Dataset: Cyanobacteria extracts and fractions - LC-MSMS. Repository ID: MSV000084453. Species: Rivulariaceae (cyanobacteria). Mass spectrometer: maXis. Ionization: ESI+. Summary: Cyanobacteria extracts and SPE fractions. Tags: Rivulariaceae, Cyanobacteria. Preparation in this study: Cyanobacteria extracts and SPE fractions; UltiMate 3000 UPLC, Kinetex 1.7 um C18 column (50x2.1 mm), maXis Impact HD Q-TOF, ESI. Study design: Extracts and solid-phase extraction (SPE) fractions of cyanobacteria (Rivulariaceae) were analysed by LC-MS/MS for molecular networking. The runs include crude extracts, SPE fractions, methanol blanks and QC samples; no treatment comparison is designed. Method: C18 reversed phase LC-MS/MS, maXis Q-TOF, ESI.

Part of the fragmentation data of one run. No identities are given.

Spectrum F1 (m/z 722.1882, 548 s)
Mass | norm. int.
722.187 | 100
357.059 | 20
237.062 | 16
239.061 | 12
358.058 | 12
238.063 | 11
356.061 | 11
361.017 | 10
355.060 | 10
301.046 | 7
360.021 | 7
432.080 | 7
300.049 | 6
299.050 | 6
431.080 | 6
359.021 | 6
359.056 | 6
362.016 | 5
286.995 | 5
284.996 | 5
373.091 | 4
240.062 | 4

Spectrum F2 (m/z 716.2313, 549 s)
Mass | norm. int.
355.060 | 100
237.062 | 83
359.019 | 49
299.049 | 38
356.061 | 35
429.082 | 30
284.996 | 28
371.092 | 24
223.045 | 19
341.008 | 19
238.063 | 18
357.058 | 18
360.020 | 16
281.037 | 14
430.083 | 13
225.025 | 13
266.984 | 11
300.049 | 10
361.017 | 10
372.093 | 9
431.080 | 9
239.064 | 9

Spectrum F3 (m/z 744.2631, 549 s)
Mass | norm. int.
237.062 | 100
299.046 | 84
355.060 | 49
359.018 | 46
238.064 | 43
467.095 | 32
541.119 | 29
300.050 | 29
239.068 | 28
356.057 | 25
181.048 | 25
429.081 | 25
167.032 | 23
149.019 | 21
225.021 | 20
163.037 | 19
281.037 | 19
147.040 | 15
430.088 | 13
415.030 | 13
301.044 | 13
221.067 | 12

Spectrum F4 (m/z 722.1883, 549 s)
Mass | norm. int.
722.187 | 100
357.058 | 19
237.062 | 14
356.061 | 13
358.058 | 12
239.061 | 11
238.063 | 10
355.060 | 10
361.017 | 10
301.048 | 7
431.081 | 7
359.020 | 6
360.020 | 6
432.082 | 6
362.018 | 6
299.050 | 6
373.090 | 5
300.051 | 5
286.995 | 4
240.062 | 4
359.055 | 4
374.091 | 4

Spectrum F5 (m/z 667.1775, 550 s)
Mass | norm. int.
359.019 | 100
341.008 | 39
355.060 | 33
360.019 | 31
429.082 | 28
225.025 | 25
239.078 | 24
299.049 | 19
149.019 | 19
284.996 | 18
361.017 | 17
167.032 | 16
342.008 | 12
221.066 | 12
430.083 | 11
356.061 | 11
73.011 | 11
147.040 | 9
343.001 | 9
431.081 | 8
281.037 | 7
418.989 | 6

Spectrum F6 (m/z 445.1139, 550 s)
Mass | norm. int.
359.019 | 100
149.019 | 83
225.024 | 67
167.032 | 57
341.007 | 56
147.040 | 40
360.019 | 35
73.011 | 34
342.993 | 23
324.977 | 21
361.016 | 19
226.025 | 14
443.325 | 13
150.019 | 13
207.014 | 13
343.991 | 10
342.009 | 9
91.026 | 9
168.031 | 9
227.021 | 8
344.987 | 8
223.041 | 7

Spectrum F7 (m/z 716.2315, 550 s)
Mass | norm. int.
355.060 | 100
237.062 | 89
359.019 | 52
299.049 | 39
356.061 | 34
284.997 | 30
429.082 | 29
223.046 | 22
371.092 | 21
341.008 | 21
238.063 | 21
357.059 | 20
360.020 | 17
281.038 | 15
225.025 | 15
300.050 | 12
430.083 | 12
266.985 | 11
361.017 | 10
239.064 | 9
73.011 | 9
149.020 | 9

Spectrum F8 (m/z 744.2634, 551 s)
Mass | norm. int.
299.047 | 100
237.062 | 73
359.018 | 49
355.061 | 48
238.064 | 30
239.075 | 27
541.117 | 27
149.019 | 25
221.065 | 22
300.051 | 22
429.084 | 21
281.035 | 21
225.022 | 20
467.097 | 18
167.031 | 18
301.047 | 18
415.027 | 18
360.019 | 16
181.048 | 13
284.997 | 13
341.007 | 13
468.099 | 13

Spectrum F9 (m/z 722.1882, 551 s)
Mass | norm. int.
722.188 | 100
357.058 | 23
237.062 | 19
356.061 | 17
358.059 | 15
238.063 | 14
239.061 | 14
355.061 | 13
361.016 | 11
301.046 | 9
360.018 | 9
359.019 | 9
299.050 | 9
300.049 | 8
432.080 | 7
284.996 | 7
359.056 | 6
431.079 | 6
362.017 | 6
223.046 | 6
240.063 | 5
225.026 | 5

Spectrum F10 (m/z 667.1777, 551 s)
Mass | norm. int.
359.018 | 100
360.020 | 34
341.008 | 33
355.060 | 28
167.032 | 27
239.078 | 26
225.025 | 26
149.020 | 22
429.082 | 22
284.997 | 19
299.049 | 18
361.018 | 17
221.066 | 14
73.011 | 13
342.006 | 9
430.083 | 9
91.024 | 8
342.998 | 8
418.989 | 8
266.986 | 8
356.058 | 8
147.040 | 7

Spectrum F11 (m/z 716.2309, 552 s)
Mass | norm. int.
355.060 | 100
237.062 | 85
359.020 | 48
299.049 | 39
356.061 | 35
284.996 | 28
429.083 | 25
223.045 | 21
371.091 | 20
341.009 | 17
238.063 | 16
357.060 | 15
360.020 | 15
225.024 | 13
281.037 | 12
430.086 | 11
266.985 | 10
361.018 | 10
300.050 | 10
167.033 | 8
311.086 | 8
431.080 | 8

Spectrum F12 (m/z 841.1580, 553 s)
Mass | norm. int.
841.159 | 100
355.057 | 4
357.060 | 4
356.061 | 3
167.032 | 2
223.048 | 2
476.994 | 2
781.188 | 2
361.019 | 2
299.049 | 2
420.984 | 2
783.190 | 2
491.054 | 2
419.994 | 2
300.052 | 2
474.998 | 2
564.075 | 2
402.975 | 1
418.992 | 1
476.003 | 1
150.021 | 1
301.047 | 1

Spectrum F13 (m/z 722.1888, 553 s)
Mass | norm. int.
722.187 | 100
357.060 | 39
356.063 | 22
237.063 | 21
238.064 | 18
358.058 | 18
361.018 | 17
239.061 | 14
355.060 | 12
225.040 | 10
286.997 | 9
359.022 | 9
363.015 | 9
301.048 | 9
432.083 | 8
300.052 | 8
373.089 | 8
343.004 | 8
360.017 | 7
362.017 | 7
359.058 | 7
431.084 | 7

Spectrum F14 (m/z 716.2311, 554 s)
Mass | norm. int.
355.061 | 100
237.063 | 94
359.020 | 57
299.049 | 40
356.061 | 35
429.083 | 32
284.996 | 26
357.061 | 21
371.091 | 21
341.007 | 21
360.020 | 19
223.045 | 18
238.063 | 17
430.084 | 14
300.050 | 13
281.037 | 13
361.016 | 12
311.086 | 11
225.025 | 11
372.095 | 10
342.010 | 9
167.033 | 8

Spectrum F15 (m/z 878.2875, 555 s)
Mass | norm. int.
541.118 | 100
542.119 | 51
433.069 | 37
467.097 | 37
543.117 | 35
359.047 | 34
355.061 | 28
468.098 | 18
544.116 | 14
469.093 | 12
615.135 | 11
356.061 | 11
434.069 | 10
299.049 | 10
360.045 | 9
371.094 | 9
429.083 | 7
361.047 | 7
357.061 | 7
435.068 | 7
616.139 | 6
223.046 | 6

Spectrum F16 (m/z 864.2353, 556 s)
Mass | norm. int.
861.207 | 100
862.206 | 40
860.209 | 39
223.046 | 21
355.059 | 19
299.050 | 10
563.073 | 8
475.001 | 7
371.094 | 7
359.021 | 6
356.061 | 6
429.084 | 5
225.028 | 5
239.079 | 5
418.988 | 4
224.046 | 4
489.057 | 4
281.035 | 4
505.083 | 4
564.075 | 4
357.059 | 4
579.102 | 4

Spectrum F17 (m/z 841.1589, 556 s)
Mass | norm. int.
841.159 | 100
355.059 | 1
357.057 | 1
476.997 | 1
356.062 | 1
565.072 | 1
149.020 | 1
359.021 | 1
474.999 | 1
239.079 | 1
419.991 | 1
167.031 | 1
491.052 | 1
360.019 | 1
418.988 | 1
223.045 | 1
299.046 | 1
476.002 | 1

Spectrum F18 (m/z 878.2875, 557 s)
Mass | norm. int.
541.118 | 100
542.119 | 41
467.097 | 35
355.061 | 32
543.117 | 31
359.047 | 30
433.069 | 28
356.060 | 18
299.049 | 15
468.098 | 14
357.058 | 12
615.140 | 11
434.069 | 11
371.092 | 10
544.117 | 9
469.096 | 8
239.078 | 8
429.084 | 8
435.069 | 7
360.046 | 7
361.044 | 6
300.049 | 5

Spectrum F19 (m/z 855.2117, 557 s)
Mass | norm. int.
855.211 | 100
355.060 | 23
357.058 | 17
356.061 | 16
299.050 | 8
371.092 | 7
359.019 | 7
223.045 | 6
373.089 | 6
431.081 | 5
372.093 | 5
284.996 | 5
358.059 | 5
360.019 | 5
361.017 | 5
300.050 | 4
281.037 | 4
429.082 | 4
430.084 | 4
301.048 | 4
341.007 | 3
342.008 | 2

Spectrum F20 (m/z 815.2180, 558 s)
Mass | norm. int.
355.060 | 100
299.049 | 54
239.078 | 36
356.061 | 35
359.019 | 22
281.037 | 21
284.996 | 21
221.066 | 20
357.059 | 19
149.020 | 17
415.030 | 16
225.025 | 15
300.050 | 15
167.032 | 14
341.007 | 8
147.040 | 8
240.080 | 8
344.967 | 8
266.984 | 8
360.019 | 7
429.082 | 7
301.047 | 7

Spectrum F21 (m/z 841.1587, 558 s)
Mass | norm. int.
841.158 | 100
355.060 | 3
357.059 | 2
359.017 | 2
225.022 | 2
299.048 | 1
73.011 | 1
356.056 | 1
415.030 | 1
837.584 | 1
266.039 | 1
431.087 | 1
565.075 | 1
839.536 | 1
839.241 | 1
373.089 | 1
507.086 | 1
655.124 | 1

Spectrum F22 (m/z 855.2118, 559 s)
Mass | norm. int.
855.212 | 100
355.060 | 23
357.059 | 18
356.061 | 17
299.050 | 8
359.020 | 7
371.092 | 7
223.046 | 7
373.090 | 6
372.093 | 6
360.020 | 5
284.997 | 5
431.081 | 5
300.050 | 5
358.059 | 5
361.017 | 5
429.082 | 4
301.047 | 4
430.083 | 4
281.037 | 4
341.008 | 3
343.006 | 3

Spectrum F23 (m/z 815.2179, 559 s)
Mass | norm. int.
355.060 | 100
299.049 | 62
239.078 | 42
356.061 | 35
359.019 | 26
284.996 | 26
281.037 | 22
221.066 | 20
149.019 | 19
357.058 | 19
167.032 | 18
225.025 | 18
300.050 | 17
415.030 | 15
240.079 | 9
341.007 | 9
360.019 | 9
147.040 | 9
344.966 | 9
266.984 | 8
301.047 | 8
416.030 | 7

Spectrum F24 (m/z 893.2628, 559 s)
Mass | norm. int.
355.060 | 100
359.019 | 35
356.061 | 33
299.049 | 31
429.082 | 26
371.092 | 22
357.059 | 20
223.046 | 16
284.996 | 15
281.037 | 14
239.078 | 14
360.018 | 13
221.066 | 12
341.006 | 10
225.026 | 10
300.049 | 10
430.082 | 10
167.032 | 9
415.031 | 9
372.093 | 9
149.019 | 7
431.081 | 7

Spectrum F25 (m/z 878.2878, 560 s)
Mass | norm. int.
541.119 | 100
542.120 | 43
467.097 | 37
359.047 | 35
543.118 | 34
433.070 | 33
355.061 | 26
468.098 | 14
544.115 | 13
615.141 | 12
469.096 | 12
434.071 | 10
356.061 | 10
299.049 | 9
435.070 | 8
360.048 | 8
371.090 | 7
429.084 | 6
616.140 | 6
211.000 | 5
136.973 | 5
361.045 | 5

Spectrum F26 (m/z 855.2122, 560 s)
Mass | norm. int.
855.211 | 100
355.060 | 32
356.062 | 23
357.059 | 23
299.049 | 13
359.020 | 11
371.092 | 9
223.046 | 9
373.089 | 8
372.094 | 8
431.080 | 7
360.020 | 7
284.996 | 7
361.018 | 6
358.059 | 6
300.049 | 6
429.082 | 6
301.048 | 6
430.083 | 6
281.037 | 4
341.008 | 4
285.997 | 4

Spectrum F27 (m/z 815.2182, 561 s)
Mass | norm. int.
355.060 | 100
299.050 | 66
239.077 | 40
356.061 | 34
359.019 | 30
284.996 | 25
281.036 | 24
149.020 | 22
167.031 | 21
357.057 | 18
221.066 | 18
415.030 | 18
225.025 | 17
300.050 | 17
341.008 | 10
240.078 | 9
344.965 | 8
266.984 | 8
147.040 | 8
73.011 | 8
301.045 | 8
360.018 | 8

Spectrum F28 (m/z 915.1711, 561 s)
Mass | norm. int.
855.212 | 100
856.211 | 88
915.178 | 70
857.210 | 65
858.210 | 34
859.212 | 14
860.210 | 6
355.063 | 4
356.057 | 4
541.123 | 3
359.018 | 3
361.014 | 2
359.060 | 2
861.221 | 2
301.050 | 2
913.176 | 2

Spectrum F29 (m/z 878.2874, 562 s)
Mass | norm. int.
541.119 | 100
542.117 | 54
467.097 | 37
543.117 | 35
359.046 | 31
433.069 | 25
355.061 | 24
468.096 | 20
615.137 | 14
544.116 | 13
434.070 | 11
469.097 | 11
360.049 | 10
299.050 | 9
356.062 | 9
371.091 | 8
429.080 | 7
357.059 | 7
545.116 | 6
361.045 | 6
223.046 | 6
617.136 | 5

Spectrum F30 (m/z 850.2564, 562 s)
Mass | norm. int.
355.060 | 100
371.092 | 37
356.061 | 35
299.049 | 29
359.019 | 28
429.082 | 25
223.045 | 20
357.058 | 18
284.996 | 15
372.093 | 13
445.115 | 11
281.037 | 11
430.083 | 10
341.008 | 10
360.020 | 9
300.050 | 9
297.069 | 9
373.086 | 8
361.018 | 6
225.026 | 6
431.081 | 6
167.032 | 6

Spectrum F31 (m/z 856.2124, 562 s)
Mass | norm. int.
856.212 | 100
357.059 | 20
355.060 | 16
356.061 | 14
358.059 | 9
299.049 | 7
223.046 | 6
373.091 | 6
359.020 | 5
361.018 | 5
301.049 | 5
431.081 | 5
300.051 | 5
372.093 | 5
371.092 | 5
284.997 | 4
360.019 | 4
430.082 | 3
286.994 | 3
432.081 | 3
224.047 | 3
225.028 | 3

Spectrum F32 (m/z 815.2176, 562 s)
Mass | norm. int.
355.060 | 100
299.049 | 59
239.078 | 41
356.061 | 26
284.995 | 23
359.019 | 22
281.036 | 22
221.066 | 20
225.025 | 16
357.058 | 14
167.032 | 13
149.020 | 13
415.027 | 13
300.049 | 13
341.008 | 11
240.079 | 10
429.084 | 10
301.049 | 9
360.018 | 8
418.992 | 8
416.031 | 7
266.984 | 6

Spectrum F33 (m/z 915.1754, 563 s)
Mass | norm. int.
915.179 | 100
855.212 | 44
856.210 | 33
857.213 | 28
858.207 | 14
859.213 | 8
355.058 | 6
299.047 | 4
356.058 | 4
359.022 | 4
860.206 | 3
373.094 | 3
300.048 | 3
357.057 | 3
417.025 | 3
476.998 | 3
167.032 | 2
565.075 | 2
416.034 | 2
475.001 | 2
475.996 | 2
415.031 | 2

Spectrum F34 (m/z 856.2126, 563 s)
Mass | norm. int.
856.212 | 100
357.059 | 16
355.060 | 15
356.062 | 12
299.050 | 8
358.060 | 8
361.019 | 7
359.019 | 6
373.090 | 6
301.047 | 6
372.092 | 5
223.045 | 5
360.018 | 5
431.081 | 5
284.996 | 4
300.050 | 4
286.993 | 4
371.094 | 4
285.997 | 3
430.082 | 3
432.080 | 3
224.046 | 3

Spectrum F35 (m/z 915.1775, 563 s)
Mass | norm. int.
915.179 | 100
855.213 | 52
856.215 | 40
857.214 | 28
858.210 | 11
859.213 | 9
355.060 | 5
416.031 | 4
301.045 | 3
356.062 | 3
541.119 | 3
476.995 | 3
359.015 | 3
860.209 | 3
371.095 | 3
357.059 | 2
475.997 | 2
781.195 | 2
300.050 | 2
360.021 | 2
417.022 | 2
223.050 | 2

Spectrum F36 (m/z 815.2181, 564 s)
Mass | norm. int.
355.060 | 100
299.048 | 64
239.079 | 46
356.060 | 32
281.036 | 29
225.025 | 29
284.995 | 28
359.017 | 26
357.056 | 25
300.049 | 20
415.033 | 20
167.031 | 18
221.066 | 18
341.010 | 16
149.021 | 15
301.046 | 13
344.967 | 13
147.039 | 12
418.992 | 10
416.026 | 10
360.016 | 9
266.986 | 8

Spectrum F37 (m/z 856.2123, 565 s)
Mass | norm. int.
856.212 | 100
357.058 | 27
355.061 | 20
356.063 | 20
358.059 | 14
299.052 | 11
361.017 | 10
359.018 | 9
373.091 | 8
301.047 | 8
372.094 | 7
300.052 | 7
223.047 | 7
431.081 | 6
371.091 | 6
284.995 | 6
360.021 | 6
286.994 | 5
362.016 | 5
429.081 | 4
225.041 | 4
285.997 | 4

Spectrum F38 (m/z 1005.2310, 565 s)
Mass | norm. int.
1005.229 | 100
355.060 | 8
356.061 | 5
357.058 | 4
429.081 | 3
430.086 | 2
372.090 | 2
299.051 | 2
371.085 | 2
431.079 | 2
223.045 | 2
281.037 | 1
432.076 | 1
359.019 | 1
224.047 | 1
373.091 | 1
301.052 | 1
300.054 | 1
855.205 | 1
284.998 | 1
225.051 | 1
375.066 | 1

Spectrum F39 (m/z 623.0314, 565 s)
Mass | norm. int.
623.032 | 100
540.003 | 89
558.015 | 30
477.985 | 30
475.989 | 21
393.963 | 20
455.984 | 15
413.970 | 13
415.963 | 11
237.063 | 9
541.005 | 8
331.937 | 7
621.452 | 6
269.924 | 6
351.949 | 5
291.929 | 5
354.933 | 5
373.954 | 5
395.955 | 5
289.932 | 4
238.064 | 4
353.946 | 4

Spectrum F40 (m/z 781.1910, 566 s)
Mass | norm. int.
781.191 | 100
355.060 | 16
299.048 | 14
357.060 | 13
356.059 | 10
284.999 | 8
359.020 | 6
371.093 | 6
300.047 | 6
361.020 | 5
372.095 | 5
431.085 | 5
429.083 | 5
223.045 | 4
285.996 | 4
373.095 | 4
149.019 | 4
301.045 | 4
360.021 | 3
358.057 | 3
281.037 | 3
342.006 | 3

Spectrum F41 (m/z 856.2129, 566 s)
Mass | norm. int.
856.213 | 100
357.060 | 25
356.062 | 18
355.061 | 18
358.056 | 9
299.050 | 9
371.093 | 8
361.017 | 7
301.046 | 7
284.996 | 6
372.094 | 6
223.046 | 6
373.091 | 5
300.051 | 5
360.019 | 5
431.081 | 4
430.087 | 4
359.018 | 4
359.055 | 4
224.047 | 4
285.997 | 3
374.089 | 3

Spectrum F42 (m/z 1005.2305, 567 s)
Mass | norm. int.
1005.230 | 100
355.062 | 5
299.050 | 4
429.084 | 4
430.085 | 3
357.057 | 3
356.063 | 3
431.076 | 3
371.090 | 3
223.045 | 2
359.017 | 2
945.234 | 2
486.855 | 2
373.095 | 2
301.045 | 2
946.228 | 2
360.023 | 1
1003.220 | 1
781.175 | 1
374.085 | 1
224.043 | 1
375.091 | 1

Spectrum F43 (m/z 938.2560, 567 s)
Mass | norm. int.
355.061 | 100
237.062 | 54
371.093 | 47
356.065 | 47
429.082 | 46
359.018 | 37
299.051 | 30
341.009 | 22
223.046 | 22
300.045 | 20
357.054 | 20
297.071 | 19
856.213 | 19
372.090 | 19
149.021 | 18
431.077 | 17
284.997 | 15
430.086 | 15
73.011 | 14
239.075 | 14
360.024 | 13
857.204 | 13

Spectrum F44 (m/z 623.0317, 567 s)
Mass | norm. int.
623.031 | 100
540.004 | 85
477.987 | 32
558.016 | 29
393.965 | 20
475.991 | 18
455.987 | 17
237.063 | 15
413.973 | 12
331.940 | 9
351.948 | 8
415.965 | 7
541.005 | 6
478.985 | 5
287.935 | 5
457.988 | 5
267.924 | 4
238.058 | 4
269.926 | 4

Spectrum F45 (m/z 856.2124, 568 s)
Mass | norm. int.
856.213 | 100
357.058 | 20
355.061 | 17
356.063 | 17
299.049 | 12
358.058 | 11
359.020 | 9
371.093 | 8
431.083 | 7
373.090 | 7
284.998 | 7
361.015 | 6
372.094 | 6
300.053 | 6
360.018 | 6
301.046 | 5
430.091 | 5
225.022 | 5
374.091 | 5
223.043 | 5
286.994 | 4
225.046 | 4

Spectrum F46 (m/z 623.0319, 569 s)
Mass | norm. int.
623.030 | 100
540.003 | 89
477.984 | 33
558.014 | 30
393.963 | 21
455.983 | 21
475.989 | 19
413.970 | 14
237.061 | 14
415.964 | 10
331.942 | 9
541.003 | 8
289.930 | 7
351.948 | 7
373.957 | 6
355.059 | 6
621.444 | 5
411.977 | 5
269.923 | 5
457.980 | 4
311.934 | 4

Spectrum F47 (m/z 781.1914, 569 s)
Mass | norm. int.
781.192 | 100
355.061 | 26
357.059 | 19
356.062 | 10
299.050 | 9
360.019 | 8
223.044 | 7
301.044 | 7
372.089 | 7
225.023 | 6
281.038 | 6
371.092 | 6
286.992 | 5
284.992 | 5
359.021 | 5
358.060 | 5
431.086 | 5
224.046 | 4
300.050 | 4
285.996 | 4
266.985 | 4
373.095 | 4

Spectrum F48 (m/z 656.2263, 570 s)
Mass | norm. int.
237.063 | 100
238.063 | 22
239.060 | 12
311.085 | 7
163.038 | 4
181.049 | 3
299.049 | 3
312.088 | 2
223.045 | 2

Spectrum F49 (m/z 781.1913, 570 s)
Mass | norm. int.
781.192 | 100
355.062 | 16
357.057 | 14
299.050 | 11
356.062 | 7
359.017 | 7
301.046 | 6
223.048 | 6
371.092 | 6
300.049 | 5
358.060 | 5
373.091 | 5
431.082 | 5
779.425 | 4
372.093 | 4
167.032 | 4
361.012 | 3
360.016 | 3
284.994 | 3
430.088 | 3
286.993 | 3
225.042 | 3

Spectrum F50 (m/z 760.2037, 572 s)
Mass | norm. int.
355.060 | 100
299.049 | 62
223.045 | 56
371.091 | 38
356.060 | 35
429.081 | 22
281.038 | 21
359.019 | 21
357.058 | 21
284.998 | 19
300.051 | 17
225.026 | 16
297.070 | 14
372.091 | 14
224.046 | 10
373.085 | 10
301.047 | 9
266.983 | 7
430.083 | 7
282.036 | 7
360.019 | 7
341.006 | 6

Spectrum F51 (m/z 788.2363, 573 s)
Mass | norm. int.
355.062 | 100
299.047 | 45
371.094 | 39
785.188 | 38
356.062 | 37
223.046 | 29
284.996 | 23
357.061 | 22
788.230 | 20
359.018 | 17
237.063 | 17
372.092 | 15
225.024 | 13
429.079 | 12
281.040 | 12
373.092 | 12
786.187 | 10
300.047 | 10
431.079 | 10
341.008 | 9
167.032 | 8
266.979 | 8

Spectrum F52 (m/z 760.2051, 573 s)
Mass | norm. int.
355.060 | 100
299.049 | 63
223.046 | 56
356.061 | 32
371.092 | 31
357.059 | 23
284.996 | 22
359.020 | 21
281.037 | 20
225.025 | 19
429.083 | 18
300.050 | 17
372.093 | 15
297.069 | 14
224.046 | 12
301.050 | 9
282.038 | 8
360.021 | 8
430.083 | 7
373.090 | 7
341.008 | 7
285.995 | 6

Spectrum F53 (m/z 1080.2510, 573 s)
Mass | norm. int.
1080.253 | 100
355.059 | 7
357.059 | 6
429.083 | 3
373.087 | 3
223.046 | 3
356.061 | 3
371.092 | 2
359.023 | 2
1078.275 | 2
282.037 | 2
855.215 | 2
361.022 | 2
856.210 | 2
225.040 | 2
445.115 | 2
1077.261 | 2
299.052 | 1
857.203 | 1
430.082 | 1
281.036 | 1
446.107 | 1

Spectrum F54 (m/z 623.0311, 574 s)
Mass | norm. int.
623.030 | 100
540.003 | 76
477.987 | 29
558.016 | 23
475.988 | 22
393.961 | 15
455.985 | 12
413.971 | 12
237.063 | 9
541.008 | 8
415.967 | 6
289.926 | 6
331.943 | 5
238.064 | 4
333.937 | 4
287.933 | 4
269.921 | 4
391.975 | 4
457.983 | 4

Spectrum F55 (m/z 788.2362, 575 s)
Mass | norm. int.
355.061 | 100
237.063 | 63
299.049 | 52
359.019 | 41
371.093 | 32
356.061 | 29
429.083 | 28
284.996 | 19
281.037 | 18
223.046 | 17
357.059 | 14
341.008 | 14
300.049 | 12
430.082 | 12
360.021 | 12
372.094 | 11
238.062 | 11
225.025 | 10
445.115 | 9
297.069 | 8
415.029 | 8
167.033 | 7

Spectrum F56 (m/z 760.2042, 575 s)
Mass | norm. int.
355.061 | 100
299.049 | 60
223.046 | 52
371.093 | 35
356.061 | 31
281.037 | 22
429.082 | 21
225.025 | 19
284.997 | 18
357.060 | 18
300.049 | 16
359.019 | 15
224.046 | 15
297.069 | 12
372.093 | 10
430.082 | 9
373.083 | 8
301.047 | 8
285.995 | 6
266.984 | 5
282.037 | 5
341.008 | 5

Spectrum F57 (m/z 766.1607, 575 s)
Mass | norm. int.
766.160 | 100
357.059 | 10
356.061 | 7
223.046 | 6
355.061 | 5
358.059 | 5
301.047 | 5
300.048 | 5
299.050 | 4
225.041 | 4
224.047 | 3
373.093 | 3
284.999 | 2
374.088 | 2
283.035 | 2
302.049 | 2
361.018 | 2
282.038 | 2
359.055 | 2
372.091 | 2
371.095 | 2
431.082 | 2

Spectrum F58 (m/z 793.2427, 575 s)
Mass | norm. int.
355.060 | 100
237.062 | 77
299.049 | 49
359.019 | 42
356.062 | 38
371.092 | 33
429.082 | 29
357.059 | 27
284.997 | 20
238.064 | 19
223.045 | 18
360.020 | 17
281.037 | 16
300.050 | 16
430.084 | 15
372.094 | 15
341.007 | 12
373.086 | 12
361.018 | 11
225.025 | 10
445.114 | 10
431.082 | 9

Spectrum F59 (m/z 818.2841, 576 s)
Mass | norm. int.
237.063 | 100
355.060 | 54
299.049 | 52
541.119 | 49
239.076 | 39
467.099 | 32
238.066 | 30
542.118 | 30
359.017 | 23
373.062 | 23
181.049 | 22
225.025 | 21
356.061 | 20
429.081 | 19
281.038 | 19
311.087 | 19
300.052 | 18
301.041 | 17
149.019 | 17
221.065 | 16
240.080 | 16
284.996 | 16

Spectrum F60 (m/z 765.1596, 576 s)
Mass | norm. int.
765.159 | 100
357.058 | 12
355.060 | 11
299.050 | 10
356.060 | 10
223.045 | 9
300.050 | 6
301.047 | 5
373.090 | 5
225.040 | 5
284.997 | 4
224.045 | 4
358.058 | 4
225.028 | 4
281.037 | 3
371.092 | 3
372.093 | 3
431.082 | 3
286.995 | 2
359.020 | 2
285.995 | 2
361.015 | 2

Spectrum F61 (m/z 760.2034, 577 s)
Mass | norm. int.
355.060 | 100
299.049 | 64
223.045 | 53
356.062 | 32
371.092 | 29
284.996 | 21
281.037 | 21
357.058 | 20
225.026 | 19
359.019 | 19
300.049 | 19
429.083 | 17
297.069 | 13
301.047 | 11
430.084 | 10
224.047 | 10
372.093 | 9
373.080 | 9
266.984 | 8
341.009 | 7
282.037 | 7
360.019 | 6

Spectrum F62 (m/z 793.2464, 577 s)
Mass | norm. int.
355.060 | 100
237.062 | 79
299.049 | 49
359.019 | 43
356.061 | 38
371.092 | 32
429.082 | 29
357.059 | 25
284.996 | 20
238.064 | 19
223.046 | 18
281.037 | 17
360.020 | 17
341.007 | 16
300.049 | 15
430.083 | 14
372.093 | 13
225.025 | 11
445.114 | 10
361.018 | 10
239.064 | 10
431.081 | 10

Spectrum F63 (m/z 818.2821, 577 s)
Mass | norm. int.
237.061 | 100
299.045 | 40
238.064 | 35
355.061 | 33
541.115 | 30
311.083 | 25
373.066 | 21
239.062 | 19
221.066 | 18
359.016 | 17
181.049 | 17
225.025 | 17
467.100 | 16
542.119 | 15
149.019 | 15
312.087 | 14
300.048 | 14
429.084 | 14
167.034 | 13
356.060 | 13
163.037 | 12
357.059 | 11
